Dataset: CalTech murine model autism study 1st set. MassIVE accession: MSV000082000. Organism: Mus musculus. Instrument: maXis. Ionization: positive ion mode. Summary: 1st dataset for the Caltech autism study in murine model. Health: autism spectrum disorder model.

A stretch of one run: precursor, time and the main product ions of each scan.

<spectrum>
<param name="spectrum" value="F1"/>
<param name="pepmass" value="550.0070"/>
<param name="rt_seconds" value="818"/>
<mz_values>115.958 133.968 525.997 526.992 527.492 527.990 528.490 528.990 538.000 538.502</mz_values>
<intensity_values>11.8 8.0 9.6 100.0 22.9 8.7 5.4 4.2 5.2 8.2</intensity_values>
</spectrum>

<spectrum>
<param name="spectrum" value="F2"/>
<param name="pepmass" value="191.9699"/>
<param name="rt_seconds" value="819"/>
<mz_values>123.989 131.951 132.957 150.933 155.973 168.945 173.980 174.148 179.986 191.972</mz_values>
<intensity_values>15.9 15.9 29.9 51.8 23.5 16.7 29.1 20.3 21.1 100.0</intensity_values>
</spectrum>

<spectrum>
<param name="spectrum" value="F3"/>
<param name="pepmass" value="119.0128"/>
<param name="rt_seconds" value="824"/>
<mz_values>89.959 90.905 96.007 107.944 111.968 112.980 113.963 115.027 116.971 119.013</mz_values>
<intensity_values>30.0 54.0 37.0 32.0 30.0 34.0 100.0 30.0 32.0 61.0</intensity_values>
</spectrum>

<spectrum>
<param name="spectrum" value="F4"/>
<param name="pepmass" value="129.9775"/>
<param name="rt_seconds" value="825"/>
<mz_values>86.026 87.003 88.981 90.902 97.019 113.955 114.972 118.935 118.966 118.997</mz_values>
<intensity_values>41.2 33.0 36.1 58.8 42.3 32.0 55.7 29.9 100.0 29.9</intensity_values>
</spectrum>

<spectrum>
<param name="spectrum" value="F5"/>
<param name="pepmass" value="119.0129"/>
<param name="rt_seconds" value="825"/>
<mz_values>81.003 88.023 96.010 104.033 108.014 108.963 111.043 112.975 113.962 117.017</mz_values>
<intensity_values>20.9 41.8 26.1 25.2 100.0 27.8 28.7 20.9 20.0 40.0</intensity_values>
</spectrum>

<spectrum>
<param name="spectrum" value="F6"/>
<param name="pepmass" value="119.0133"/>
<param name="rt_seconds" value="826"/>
<mz_values>89.963 90.903 91.900 99.008 107.948 108.016 108.957 112.980 113.961 119.014</mz_values>
<intensity_values>11.7 15.3 20.9 17.9 12.8 100.0 10.2 34.7 55.1 30.1</intensity_values>
</spectrum>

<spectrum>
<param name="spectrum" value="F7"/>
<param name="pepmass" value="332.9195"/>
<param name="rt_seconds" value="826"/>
<mz_values>200.871 204.886 222.895 240.910 267.894 279.916 281.913 286.873 307.915 309.903</mz_values>
<intensity_values>18.8 18.8 12.8 17.1 25.0 12.2 41.3 16.0 13.3 100.0</intensity_values>
</spectrum>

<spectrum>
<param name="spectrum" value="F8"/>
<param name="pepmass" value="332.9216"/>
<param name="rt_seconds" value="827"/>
<mz_values>190.872 204.886 245.891 258.870 263.900 281.909 286.867 307.911 308.905 309.902</mz_values>
<intensity_values>23.1 31.5 43.8 20.0 32.7 70.0 22.3 20.4 36.2 100.0</intensity_values>
</spectrum>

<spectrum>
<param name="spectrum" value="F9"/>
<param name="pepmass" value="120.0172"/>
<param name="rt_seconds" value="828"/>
<mz_values>77.996 90.019 99.009 107.949 108.016 109.005 111.966 112.979 113.964 117.012</mz_values>
<intensity_values>7.7 9.2 16.1 9.9 100.0 21.8 20.0 36.1 22.3 7.9</intensity_values>
</spectrum>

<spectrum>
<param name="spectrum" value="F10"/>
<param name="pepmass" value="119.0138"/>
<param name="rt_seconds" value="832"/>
<mz_values>76.933 85.003 94.943 99.948 106.998 108.014 113.961 114.021 117.018 119.014</mz_values>
<intensity_values>12.2 15.4 18.9 10.6 10.2 100.0 11.4 13.0 20.5 20.1</intensity_values>
</spectrum>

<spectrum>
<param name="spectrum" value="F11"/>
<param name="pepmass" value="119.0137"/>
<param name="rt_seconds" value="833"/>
<mz_values>76.933 99.010 99.915 107.017 108.014 111.968 112.979 113.947 113.964 114.025</mz_values>
<intensity_values>32.3 53.9 15.0 21.0 100.0 16.8 27.0 14.4 71.9 18.0</intensity_values>
</spectrum>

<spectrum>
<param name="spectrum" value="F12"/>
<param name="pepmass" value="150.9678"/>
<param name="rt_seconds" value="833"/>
<mz_values>109.024 126.973 127.966 131.024 137.962 140.949 141.951 142.955 144.979 145.983</mz_values>
<intensity_values>14.5 28.6 19.5 13.3 15.8 100.0 22.0 14.1 29.1 22.8</intensity_values>
</spectrum>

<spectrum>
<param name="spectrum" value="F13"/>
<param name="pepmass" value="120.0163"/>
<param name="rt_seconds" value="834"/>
<mz_values>88.950 96.007 97.014 97.026 99.005 108.013 109.012 111.967 113.963 118.014</mz_values>
<intensity_values>8.5 20.1 7.1 10.8 23.8 100.0 10.2 30.6 34.8 17.3</intensity_values>
</spectrum>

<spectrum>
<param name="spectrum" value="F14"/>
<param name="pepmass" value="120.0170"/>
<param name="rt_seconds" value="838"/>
<mz_values>85.046 87.001 96.009 99.010 105.016 108.014 109.007 111.966 112.980 113.961</mz_values>
<intensity_values>10.1 12.7 18.0 10.8 10.4 100.0 16.5 17.1 14.6 40.2</intensity_values>
</spectrum>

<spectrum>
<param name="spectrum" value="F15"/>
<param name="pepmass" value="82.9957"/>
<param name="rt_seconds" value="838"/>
<mz_values>77.999 82.995</mz_values>
<intensity_values>100.0 36.7</intensity_values>
</spectrum>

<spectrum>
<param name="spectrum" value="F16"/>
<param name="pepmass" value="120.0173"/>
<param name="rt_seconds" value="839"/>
<mz_values>78.999 88.953 97.951 99.009 108.013 109.019 110.011 111.940 112.978 113.962</mz_values>
<intensity_values>8.0 17.8 13.2 20.3 100.0 8.3 10.7 12.3 24.2 29.2</intensity_values>
</spectrum>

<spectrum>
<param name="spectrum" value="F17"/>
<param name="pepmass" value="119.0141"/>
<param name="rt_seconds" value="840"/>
<mz_values>76.931 97.008 99.006 107.015 108.013 111.975 113.959 114.964 115.030 117.012</mz_values>
<intensity_values>28.2 23.0 51.7 24.7 100.0 20.7 21.3 21.3 18.4 13.2</intensity_values>
</spectrum>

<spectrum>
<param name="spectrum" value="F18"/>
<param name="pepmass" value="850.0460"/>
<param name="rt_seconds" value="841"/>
<mz_values>174.990 317.843 529.655 563.966 675.970 708.779 808.002 809.000 809.995 850.043</mz_values>
<intensity_values>3.4 4.2 3.2 6.5 11.2 4.1 100.0 19.5 8.1 51.4</intensity_values>
</spectrum>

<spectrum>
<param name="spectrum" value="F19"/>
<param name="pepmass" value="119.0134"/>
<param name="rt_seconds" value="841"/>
<mz_values>76.933 89.963 97.950 99.970 100.075 108.012 108.911 111.967 113.963 117.016</mz_values>
<intensity_values>45.6 40.2 25.0 17.9 25.0 91.1 27.7 61.6 100.0 48.2</intensity_values>
</spectrum>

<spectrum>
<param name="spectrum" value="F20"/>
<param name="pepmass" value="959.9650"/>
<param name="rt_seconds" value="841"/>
<mz_values>204.198 229.072 247.933 638.787 830.253 839.919 877.707 922.010 957.992 959.974</mz_values>
<intensity_values>17.0 14.5 14.5 14.5 17.0 15.7 15.3 45.5 50.2 100.0</intensity_values>
</spectrum>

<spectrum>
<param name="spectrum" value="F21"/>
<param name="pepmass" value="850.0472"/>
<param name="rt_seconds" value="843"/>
<mz_values>245.937 299.926 635.916 675.974 676.987 693.988 807.895 808.001 808.998 850.047</mz_values>
<intensity_values>4.4 3.1 3.9 10.7 4.5 3.5 3.3 100.0 13.6 24.4</intensity_values>
</spectrum>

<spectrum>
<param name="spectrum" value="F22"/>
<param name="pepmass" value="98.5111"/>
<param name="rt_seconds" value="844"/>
<mz_values>77.998 82.996 87.003 87.062 90.942 96.008 97.004</mz_values>
<intensity_values>10.9 7.3 100.0 2.6 2.4 48.1 2.7</intensity_values>
</spectrum>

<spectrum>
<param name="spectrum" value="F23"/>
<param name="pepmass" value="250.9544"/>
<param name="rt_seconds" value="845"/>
<mz_values>167.917 168.923 186.929 203.935 209.032 209.948 209.983 227.938 228.951 245.944</mz_values>
<intensity_values>24.5 27.0 24.9 17.4 16.6 14.1 13.7 100.0 16.2 32.8</intensity_values>
</spectrum>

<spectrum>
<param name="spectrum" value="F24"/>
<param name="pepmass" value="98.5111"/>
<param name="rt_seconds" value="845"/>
<mz_values>77.998 82.995 84.000 86.006 87.003 88.005 96.008 97.009</mz_values>
<intensity_values>18.8 6.6 2.2 15.9 100.0 4.0 38.2 8.5</intensity_values>
</spectrum>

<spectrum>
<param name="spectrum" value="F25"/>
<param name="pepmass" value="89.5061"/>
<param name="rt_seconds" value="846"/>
<mz_values>77.998 82.995 86.006 87.003</mz_values>
<intensity_values>18.5 4.1 2.8 100.0</intensity_values>
</spectrum>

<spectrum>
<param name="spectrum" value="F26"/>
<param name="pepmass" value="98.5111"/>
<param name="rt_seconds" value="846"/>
<mz_values>77.998 86.005 87.003 88.004 88.984 90.947 96.008</mz_values>
<intensity_values>21.9 8.2 100.0 10.7 2.2 6.4 43.3</intensity_values>
</spectrum>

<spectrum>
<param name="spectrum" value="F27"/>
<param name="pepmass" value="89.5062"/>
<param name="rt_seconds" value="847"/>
<mz_values>77.998 82.996 86.007 87.004 88.005</mz_values>
<intensity_values>19.8 3.7 6.2 100.0 2.0</intensity_values>
</spectrum>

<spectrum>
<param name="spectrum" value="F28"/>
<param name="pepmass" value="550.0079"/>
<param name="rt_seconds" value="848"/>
<mz_values>115.959 133.967 247.930 525.989 526.943 526.993 527.490 527.993 537.001 538.495</mz_values>
<intensity_values>32.3 13.8 6.7 9.7 9.2 100.0 12.6 17.5 7.1 7.0</intensity_values>
</spectrum>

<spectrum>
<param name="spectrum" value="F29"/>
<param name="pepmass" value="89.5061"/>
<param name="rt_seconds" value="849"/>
<mz_values>77.998 82.995 86.005 87.003</mz_values>
<intensity_values>16.6 5.0 6.1 100.0</intensity_values>
</spectrum>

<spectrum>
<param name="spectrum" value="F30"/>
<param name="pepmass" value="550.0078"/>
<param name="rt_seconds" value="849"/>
<mz_values>115.959 133.971 321.930 526.990 527.494 527.995 528.509 538.492 539.001 539.498</mz_values>
<intensity_values>24.8 8.5 4.8 100.0 32.2 14.2 4.4 16.7 4.4 5.9</intensity_values>
</spectrum>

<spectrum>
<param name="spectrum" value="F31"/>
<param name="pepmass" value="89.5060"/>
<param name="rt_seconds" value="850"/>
<mz_values>77.999 86.006 87.003</mz_values>
<intensity_values>17.1 14.8 100.0</intensity_values>
</spectrum>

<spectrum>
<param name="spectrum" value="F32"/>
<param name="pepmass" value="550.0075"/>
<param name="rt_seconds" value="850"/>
<mz_values>115.959 133.969 247.934 525.995 526.990 527.490 527.997 528.991 538.499 545.951</mz_values>
<intensity_values>34.9 9.9 7.1 7.1 100.0 18.0 10.4 7.8 10.0 7.3</intensity_values>
</spectrum>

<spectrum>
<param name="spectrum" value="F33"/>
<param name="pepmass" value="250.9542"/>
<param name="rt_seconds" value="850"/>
<mz_values>130.969 133.977 168.923 178.927 209.916 223.041 227.941 245.918 245.945 246.948</mz_values>
<intensity_values>14.8 15.3 27.1 23.1 18.8 17.0 100.0 21.0 74.2 14.8</intensity_values>
</spectrum>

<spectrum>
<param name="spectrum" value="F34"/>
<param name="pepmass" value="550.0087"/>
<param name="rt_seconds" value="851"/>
<mz_values>115.958 133.970 247.931 525.998 526.497 526.992 527.490 527.988 528.996 538.515</mz_values>
<intensity_values>21.3 8.3 8.0 7.4 13.8 100.0 46.9 14.6 8.1 7.5</intensity_values>
</spectrum>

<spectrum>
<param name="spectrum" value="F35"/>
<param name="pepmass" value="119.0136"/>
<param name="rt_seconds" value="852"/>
<mz_values>104.940 113.962 114.972</mz_values>
<intensity_values>66.7 100.0 100.0</intensity_values>
</spectrum>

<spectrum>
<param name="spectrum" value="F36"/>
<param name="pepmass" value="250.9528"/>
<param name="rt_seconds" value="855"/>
<mz_values>131.946 168.925 183.964 185.925 186.934 203.937 209.925 227.937 228.940 245.944</mz_values>
<intensity_values>19.0 40.1 15.2 16.0 16.0 49.4 29.1 100.0 30.8 49.8</intensity_values>
</spectrum>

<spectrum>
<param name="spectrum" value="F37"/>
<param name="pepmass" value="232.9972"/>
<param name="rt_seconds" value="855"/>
<mz_values>132.957 142.953 149.958 150.970 154.997 173.963 191.969 192.944 209.981 214.988</mz_values>
<intensity_values>67.8 34.1 25.5 38.0 23.1 51.9 100.0 21.6 30.8 33.2</intensity_values>
</spectrum>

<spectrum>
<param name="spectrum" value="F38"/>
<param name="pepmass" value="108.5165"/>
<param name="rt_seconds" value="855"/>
<mz_values>77.002 77.998 86.006 87.004 95.013 96.007</mz_values>
<intensity_values>32.6 74.4 50.0 100.0 34.9 32.6</intensity_values>
</spectrum>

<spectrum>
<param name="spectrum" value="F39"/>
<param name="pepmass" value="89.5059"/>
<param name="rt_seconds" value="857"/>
<mz_values>77.997 78.930 79.017 82.996 86.005 87.003 88.002</mz_values>
<intensity_values>15.5 3.4 3.1 2.7 13.5 100.0 3.0</intensity_values>
</spectrum>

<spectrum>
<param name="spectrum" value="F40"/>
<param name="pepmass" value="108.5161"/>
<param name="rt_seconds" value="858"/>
<mz_values>77.000 77.999 86.005 86.024 87.004 96.009</mz_values>
<intensity_values>20.7 24.7 34.0 31.3 89.4 100.0</intensity_values>
</spectrum>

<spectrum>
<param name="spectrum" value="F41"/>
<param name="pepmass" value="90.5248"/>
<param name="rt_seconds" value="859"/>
<mz_values>77.996 78.995 87.003 88.002 88.021</mz_values>
<intensity_values>6.7 4.8 100.0 3.2 16.2</intensity_values>
</spectrum>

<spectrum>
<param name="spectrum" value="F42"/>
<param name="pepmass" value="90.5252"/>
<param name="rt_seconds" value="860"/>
<mz_values>77.999 78.018 78.997 79.018 86.953 87.004 87.121 88.003 88.023 89.014</mz_values>
<intensity_values>11.6 2.6 5.3 7.3 4.5 100.0 2.5 8.4 19.7 4.0</intensity_values>
</spectrum>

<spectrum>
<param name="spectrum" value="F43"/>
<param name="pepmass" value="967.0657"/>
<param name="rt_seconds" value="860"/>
<mz_values>116.072 161.036 470.420 545.952 582.552 677.952 789.988 897.027 922.013 923.010</mz_values>
<intensity_values>11.4 15.0 13.2 11.4 11.4 15.7 17.1 12.1 100.0 27.1</intensity_values>
</spectrum>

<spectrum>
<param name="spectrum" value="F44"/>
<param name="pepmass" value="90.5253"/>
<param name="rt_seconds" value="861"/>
<mz_values>77.997 82.993 87.004 87.949 88.002 88.021</mz_values>
<intensity_values>15.6 3.8 100.0 4.5 6.8 9.3</intensity_values>
</spectrum>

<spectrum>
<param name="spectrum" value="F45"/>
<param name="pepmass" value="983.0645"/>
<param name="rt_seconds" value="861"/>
<mz_values>526.512 677.975 789.985 790.989 921.872 921.920 922.006 922.942 923.019 923.999</mz_values>
<intensity_values>6.6 3.8 12.0 4.2 3.3 7.6 100.0 3.4 19.5 5.0</intensity_values>
</spectrum>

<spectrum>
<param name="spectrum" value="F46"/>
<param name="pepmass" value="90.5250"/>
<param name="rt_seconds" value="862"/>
<mz_values>77.999 79.019 82.995 87.003 87.030 88.007 88.023</mz_values>
<intensity_values>8.8 43.8 5.6 100.0 10.1 10.5 6.2</intensity_values>
</spectrum>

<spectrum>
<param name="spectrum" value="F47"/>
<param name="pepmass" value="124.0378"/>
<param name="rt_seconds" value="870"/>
<mz_values>80.046 90.940 94.860 99.947 101.028 113.961 124.037</mz_values>
<intensity_values>3.0 3.6 1.9 1.9 3.4 7.0 100.0</intensity_values>
</spectrum>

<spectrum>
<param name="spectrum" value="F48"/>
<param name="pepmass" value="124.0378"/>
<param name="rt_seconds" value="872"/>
<mz_values>80.050 102.992 112.017 113.962 114.962 117.953 124.038</mz_values>
<intensity_values>3.4 2.7 3.5 8.7 2.7 2.0 100.0</intensity_values>
</spectrum>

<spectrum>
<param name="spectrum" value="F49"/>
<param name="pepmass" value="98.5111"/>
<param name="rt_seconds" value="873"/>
<mz_values>77.999 82.985 87.007 88.002 95.020 95.997 96.010 96.120 97.008</mz_values>
<intensity_values>95.7 44.9 100.0 42.0 47.8 40.6 65.2 20.3 46.4</intensity_values>
</spectrum>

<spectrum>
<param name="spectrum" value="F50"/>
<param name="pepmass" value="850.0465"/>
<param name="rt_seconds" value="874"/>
<mz_values>319.934 543.963 583.974 655.980 675.977 807.898 808.000 808.993 810.007 850.044</mz_values>
<intensity_values>3.8 3.3 4.1 3.0 7.8 3.0 100.0 19.9 3.1 35.7</intensity_values>
</spectrum>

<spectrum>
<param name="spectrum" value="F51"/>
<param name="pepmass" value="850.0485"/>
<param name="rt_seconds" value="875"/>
<mz_values>234.961 248.920 451.955 543.958 675.975 676.987 701.275 808.000 809.008 850.053</mz_values>
<intensity_values>3.5 3.3 7.0 3.3 11.0 5.2 3.5 100.0 23.6 39.7</intensity_values>
</spectrum>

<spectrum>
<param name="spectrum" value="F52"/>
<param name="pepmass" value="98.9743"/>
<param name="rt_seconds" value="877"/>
<mz_values>77.999 87.003 88.003 88.978 96.007 97.000 97.026 98.974</mz_values>
<intensity_values>5.5 9.4 8.2 4.7 7.4 4.2 4.7 100.0</intensity_values>
</spectrum>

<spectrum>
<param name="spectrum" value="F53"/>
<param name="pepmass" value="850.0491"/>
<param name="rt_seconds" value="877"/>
<mz_values>175.988 190.850 247.930 675.989 695.986 807.894 808.000 809.004 810.017 850.052</mz_values>
<intensity_values>6.4 4.0 4.0 9.1 3.8 4.3 100.0 14.4 4.8 42.9</intensity_values>
</spectrum>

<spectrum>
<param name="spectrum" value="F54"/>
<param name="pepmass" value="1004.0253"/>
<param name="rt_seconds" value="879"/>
<mz_values>84.080 198.966 410.771 624.597 689.609 776.985 875.738 943.899 943.994 944.990</mz_values>
<intensity_values>8.7 9.0 8.4 11.1 10.2 8.4 14.2 10.8 100.0 17.7</intensity_values>
</spectrum>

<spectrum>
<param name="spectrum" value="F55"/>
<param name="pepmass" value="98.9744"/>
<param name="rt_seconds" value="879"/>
<mz_values>74.953 77.997 79.000 87.003 88.004 96.000 97.011 98.974</mz_values>
<intensity_values>3.1 3.2 2.8 7.4 2.9 2.3 1.7 100.0</intensity_values>
</spectrum>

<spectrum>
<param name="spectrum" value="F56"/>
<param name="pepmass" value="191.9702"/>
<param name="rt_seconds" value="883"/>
<mz_values>132.958 133.962 146.016 150.966 155.973 156.136 163.017 173.963 186.964 191.972</mz_values>
<intensity_values>65.0 13.4 20.7 43.3 12.9 13.8 14.3 53.5 20.3 100.0</intensity_values>
</spectrum>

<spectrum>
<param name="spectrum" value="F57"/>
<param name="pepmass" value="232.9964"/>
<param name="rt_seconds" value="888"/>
<mz_values>131.953 132.957 150.967 174.969 190.989 191.972 192.959 208.997 209.978 214.992</mz_values>
<intensity_values>13.3 44.3 18.9 13.6 15.9 100.0 16.7 12.1 34.5 28.8</intensity_values>
</spectrum>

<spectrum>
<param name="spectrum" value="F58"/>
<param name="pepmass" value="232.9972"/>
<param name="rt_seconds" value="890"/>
<mz_values>113.958 132.961 150.968 158.012 173.959 191.972 192.923 192.967 209.983 226.052</mz_values>
<intensity_values>10.9 10.6 14.7 9.7 43.1 100.0 10.0 15.3 14.4 10.6</intensity_values>
</spectrum>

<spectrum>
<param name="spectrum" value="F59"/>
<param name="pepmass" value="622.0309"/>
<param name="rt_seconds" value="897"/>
<mz_values>125.989 167.933 246.918 287.946 371.962 432.970 476.001 477.975 524.866 622.025</mz_values>
<intensity_values>10.8 10.5 20.0 14.8 12.5 10.8 15.4 12.1 12.5 100.0</intensity_values>
</spectrum>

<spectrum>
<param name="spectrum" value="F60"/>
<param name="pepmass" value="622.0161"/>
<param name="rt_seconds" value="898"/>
<mz_values>164.958 165.973 243.949 274.924 287.941 311.944 331.947 415.983 540.003 622.024</mz_values>
<intensity_values>9.3 9.6 10.1 11.1 15.5 14.7 17.8 9.8 9.3 100.0</intensity_values>
</spectrum>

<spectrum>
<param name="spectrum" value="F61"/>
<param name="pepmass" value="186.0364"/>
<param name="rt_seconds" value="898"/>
<mz_values>98.975 102.969 116.984 127.974 145.009 160.979 163.019 164.017 180.998 181.026</mz_values>
<intensity_values>100.0 13.4 28.6 11.5 38.0 15.8 55.6 19.8 12.5 27.1</intensity_values>
</spectrum>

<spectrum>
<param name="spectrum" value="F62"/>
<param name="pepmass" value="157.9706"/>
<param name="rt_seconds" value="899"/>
<mz_values>90.947 98.974 100.943 111.984 116.984 129.994 132.957 142.952 150.967 155.972</mz_values>
<intensity_values>19.9 100.0 26.4 33.2 19.6 13.1 51.2 21.7 43.4 20.9</intensity_values>
</spectrum>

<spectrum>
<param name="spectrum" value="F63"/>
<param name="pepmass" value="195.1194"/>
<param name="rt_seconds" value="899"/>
<mz_values>90.947 100.943 111.984 129.995 132.954 150.969 153.976 155.973 171.991 173.984</mz_values>
<intensity_values>20.3 9.1 17.2 6.9 18.4 16.3 6.6 100.0 7.8 84.4</intensity_values>
</spectrum>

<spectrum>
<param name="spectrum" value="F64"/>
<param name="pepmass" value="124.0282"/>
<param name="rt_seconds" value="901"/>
<mz_values>78.035 79.043 80.051 95.097 96.045 96.089 100.031 105.071 121.959 122.111</mz_values>
<intensity_values>85.3 79.0 100.0 36.8 56.9 29.5 37.9 31.6 33.7 37.9</intensity_values>
</spectrum>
